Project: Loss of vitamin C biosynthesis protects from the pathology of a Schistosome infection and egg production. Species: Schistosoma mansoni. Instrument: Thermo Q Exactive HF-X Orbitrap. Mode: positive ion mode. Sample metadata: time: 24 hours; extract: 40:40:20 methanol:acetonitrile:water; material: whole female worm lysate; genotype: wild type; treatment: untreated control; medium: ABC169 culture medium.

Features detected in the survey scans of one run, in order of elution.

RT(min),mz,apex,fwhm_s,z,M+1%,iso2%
3.37,439.290,2.1e5,30,-,-,-
3.39,441.330,3.2e5,16,-,-,-
3.39,661.270,3.0e5,13,-,-,-
3.39,555.290,2.8e5,9,-,-,-
3.39,590.424,1.7e5,8,-,-,-
3.39,303.198,1.5e5,27,-,-,-
3.41,117.749,3.7e5,10,-,-,-
3.41,81.070,2.0e5,13,-,-,-
3.42,258.169,8.1e4,18,-,-,-
3.46,212.102,2.1e5,8,-,-,-
3.46,146.081,1.8e5,15,-,-,-
3.46,248.169,1.4e5,13,-,-,-
3.46,96.921,1.1e5,13,-,-,-
3.48,760.582,6.9e5,29,-,-,-
3.48,808.582,6.9e5,7,-,-,-
3.48,546.397,1.6e5,14,-,-,-
3.48,838.628,1.5e5,29,-,-,-
3.48,522.353,1.3e5,8,-,-,-
3.48,479.323,1.3e5,16,-,-,-
3.50,559.323,1.8e5,15,-,-,-
3.50,319.303,1.1e5,17,-,-,-
3.54,117.102,9.5e4,8,-,-,-
3.56,78.955,1.8e5,13,-,-,-
3.58,302.195,8.2e5,26,-,-,-
3.58,525.373,1.8e5,20,-,-,-
3.58,187.126,1.2e5,11,-,-,-
3.60,118.109,1.8e6,3,-,-,-
3.60,118.083,1.2e6,9,-,-,-
3.60,318.299,3.1e5,20,-,-,-
3.60,117.734,1.4e5,10,-,-,-
3.60,402.178,1.3e5,44,-,-,-
3.60,627.532,1.2e5,10,-,-,-
3.60,359.072,9.8e4,16,-,-,-
3.62,207.112,4.3e5,25,-,-,-
3.62,226.179,2.8e5,10,-,-,-
3.62,199.180,2.6e5,10,-,-,-
3.62,213.159,1.6e5,7,-,-,-
3.62,837.617,1.5e5,13,-,-,-
3.62,207.017,1.5e5,13,-,-,-
3.62,123.116,1.4e5,17,-,-,-
